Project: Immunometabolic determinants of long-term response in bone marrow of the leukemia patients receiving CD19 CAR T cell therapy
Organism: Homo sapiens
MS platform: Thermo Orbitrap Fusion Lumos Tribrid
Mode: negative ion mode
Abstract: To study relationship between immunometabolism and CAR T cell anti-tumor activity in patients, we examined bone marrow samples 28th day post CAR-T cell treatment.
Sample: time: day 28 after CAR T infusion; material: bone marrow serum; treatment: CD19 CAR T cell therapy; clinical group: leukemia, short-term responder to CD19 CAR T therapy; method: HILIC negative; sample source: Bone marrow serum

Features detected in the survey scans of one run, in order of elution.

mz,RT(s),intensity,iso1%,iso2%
217.0290,352,7.6e4,-,-
171.8316,352,7.4e4,-,-
215.0142,352,7.3e4,-,-
329.1526,352,7.2e4,-,-
201.0262,352,7.2e4,-,-
226.9964,352,6.9e4,-,-
199.0378,352,6.6e4,-,-
94.9251,352,9.5e5,-,-
465.2498,352,8.7e5,29,-
132.9002,352,6.9e5,-,-
556.1304,352,3.7e5,-,-
128.9992,352,3.5e5,-,-
144.8697,352,3.0e5,-,-
146.8668,352,2.8e5,-,-
160.9356,352,2.1e5,-,-
239.9055,352,2.1e5,15,62
488.1932,352,2.0e5,-,-
130.9962,352,1.9e5,-,-
162.8425,352,1.7e5,-,-
164.8393,352,1.7e5,-,-
96.9221,352,1.6e5,-,-
173.0042,352,1.3e5,-,-
108.9019,352,1.1e5,-,-
195.0449,352,1.0e5,-,-
148.8637,352,9.1e4,-,-
227.9050,352,8.0e4,-,-
166.8355,352,7.7e4,-,-
110.8990,352,7.1e4,-,-
200.0425,352,6.5e4,-,-
279.0986,353,1.1e6,13,-
257.8192,353,7.5e5,-,-
267.0735,353,3.4e5,-,-
259.8161,353,2.3e5,-,-
261.8924,353,1.5e5,-,-
183.1391,353,1.2e5,-,-
219.8454,353,1.2e5,-,-
328.1625,353,8.9e4,36,-
288.6196,353,8.7e4,33,-
263.8895,353,8.7e4,-,-
255.8222,354,7.7e5,-,-
116.0099,354,1.1e5,-,-
221.8425,354,7.6e4,-,-
255.1351,354,1.2e6,13,-
73.0294,354,6.8e5,-,-
158.0823,354,1.8e5,-,-
145.0619,354,6.9e4,-,-
166.1325,355,4.6e5,11,-
70.9460,355,4.0e5,-,-
151.0071,355,1.4e5,-,-
540.1355,355,1.1e5,-,-
364.1030,355,1.1e5,-,-
208.9346,355,8.7e4,-,-
297.0980,358,2.8e5,13,-
319.0824,358,1.9e5,16,-
361.1507,359,2.4e5,18,-
170.0823,359,2.2e5,8,-
243.1350,360,1.2e5,-,-
512.1403,360,9.4e4,-,-
70.9460,361,5.7e5,-,-
241.1194,361,2.4e5,13,-
144.0666,361,1.2e5,7,-
87.9726,362,4.0e5,-,-
70.9460,363,6.8e5,-,-
72.9431,363,6.1e5,-,-
75.0087,363,4.5e5,-,-
142.9729,363,3.2e5,-,-
140.9758,363,3.2e5,-,-
89.9696,363,3.0e5,-,-
195.9761,363,2.1e5,-,-
193.9791,363,1.5e5,-,-
74.9401,363,1.3e5,-,-
125.9463,363,1.2e5,-,-
123.9493,363,1.2e5,-,-
144.9699,363,1.1e5,-,-
197.9732,363,1.1e5,-,-
108.9198,363,8.2e4,-,-
106.9227,363,8.2e4,-,-
73.0297,364,3.6e5,-,-
132.8679,365,1.8e5,-,-
134.8654,365,1.5e5,-,-
121.0444,366,4.3e5,-,-
121.0777,366,1.6e5,-,-
162.9824,366,8.5e4,-,-
129.0557,367,6.2e5,7,-
151.0708,367,2.5e5,-,-
241.1194,367,2.0e5,11,-
158.9101,367,1.0e5,-,-
208.9346,367,9.8e4,-,-
122.0840,367,9.7e4,-,-
222.0772,367,3.7e5,-,-
194.9059,367,2.7e5,-,-
462.1776,367,2.6e5,-,-
159.9392,367,2.0e5,13,-
156.9123,367,1.7e5,-,-
113.9942,367,1.3e5,-,-
152.1168,367,1.1e5,-,-
210.9309,367,7.6e4,-,-
299.0805,368,5.3e5,15,36
363.0293,368,4.9e5,20,-
160.8421,368,3.6e5,-,-
127.0513,368,2.8e5,-,-
188.0928,368,2.1e5,-,-
128.0353,368,1.6e5,-,-
245.0932,368,1.5e5,-,-
326.0997,368,1.1e5,-,-
361.1507,368,1.0e5,-,-
156.9446,368,8.7e4,-,-
162.8391,369,3.3e5,-,-
619.2902,369,1.4e5,-,-
129.0194,369,1.2e5,-,-
227.1290,369,1.1e5,-,-
164.8361,369,1.0e5,-,-
128.9992,369,8.6e5,-,-
223.0289,369,6.7e5,-,-
225.0260,369,5.8e5,-,-
130.9963,369,5.5e5,-,-
230.9969,369,3.3e5,7,-
319.0583,369,2.8e5,-,-
142.0509,369,2.7e5,-,-
227.0231,369,1.9e5,-,-
132.9933,369,8.8e4,-,-
317.0589,369,8.2e4,-,-
167.0462,370,6.3e5,6,-
113.0244,370,2.6e5,-,-
181.0004,370,2.1e5,22,-
175.0248,370,1.9e5,-,-
522.1449,370,1.5e5,28,-
326.0883,370,1.3e5,-,-
334.0063,370,1.2e5,-,-
123.0564,370,1.2e5,-,-
96.9697,370,9.7e4,-,-
467.2293,370,9.0e4,-,-
467.2655,370,6.6e4,-,-
92.9280,370,1.2e6,-,-
255.8223,370,1.0e6,-,-
257.8192,370,9.7e5,-,-
194.0459,370,8.4e5,7,-
224.0565,370,1.3e5,-,-
150.0561,370,1.2e5,-,-
474.1775,370,6.9e4,-,-
258.8190,370,6.7e4,-,-
356.1754,371,7.1e4,-,-
125.8999,371,8.0e4,-,-
299.0805,372,2.3e5,-,-
441.2135,372,1.7e5,-,-
116.0099,372,1.5e5,-,-
160.9356,372,1.5e5,-,-
171.1139,372,9.3e4,-,-
218.0935,372,8.0e4,-,-
212.9109,372,6.9e4,-,-
174.9340,372,6.9e4,-,-
145.0618,372,1.0e6,-,-
269.0546,372,6.2e5,8,29
363.0293,372,4.0e5,-,-
123.9020,372,1.9e5,-,-
350.0884,372,1.6e5,16,-
127.0513,372,1.3e5,-,-
233.0780,372,1.2e5,-,-
517.2451,372,1.1e5,-,-
143.0462,372,8.8e4,-,-
151.0612,374,4.2e5,-,-
139.0069,374,2.8e5,-,-
131.0714,374,1.2e5,-,-
148.8637,374,1.3e5,-,-
239.0926,374,8.7e4,-,-
481.2450,375,4.3e5,27,-
347.1632,375,1.1e5,-,-
187.0379,375,1.2e6,6,31
223.0976,375,3.7e5,-,-
195.0449,375,2.0e5,-,-
325.1844,375,1.3e5,-,-
399.1663,375,1.1e5,-,-
179.1078,375,9.2e4,-,-
219.8554,375,8.9e4,-,-
253.1347,375,6.6e4,-,-
153.8686,376,1.1e6,-,-
431.0988,376,7.3e5,20,-
155.8657,376,7.2e5,-,-
482.1023,376,6.5e5,20,-
302.1148,376,4.0e5,13,-
146.8667,376,3.8e5,-,-
144.8697,376,3.8e5,-,-
239.9055,376,3.5e5,-,-
138.8900,376,3.0e5,-,-
241.9026,376,2.5e5,-,-
96.9221,376,2.4e5,-,-
300.0396,376,2.0e5,-,-
236.1055,376,1.9e5,-,-
157.0367,376,1.8e5,-,-
170.0823,376,1.7e5,-,-
154.8688,376,1.4e5,-,-
152.8837,376,1.3e5,-,-
233.0256,376,1.2e5,-,-
157.8628,376,1.1e5,-,-
269.1395,376,1.1e5,-,-
172.8425,376,1.0e5,-,-
93.9968,376,1.0e5,-,-
540.1358,376,1.0e5,-,-
174.8396,376,9.4e4,-,-
175.0013,376,9.2e4,-,-
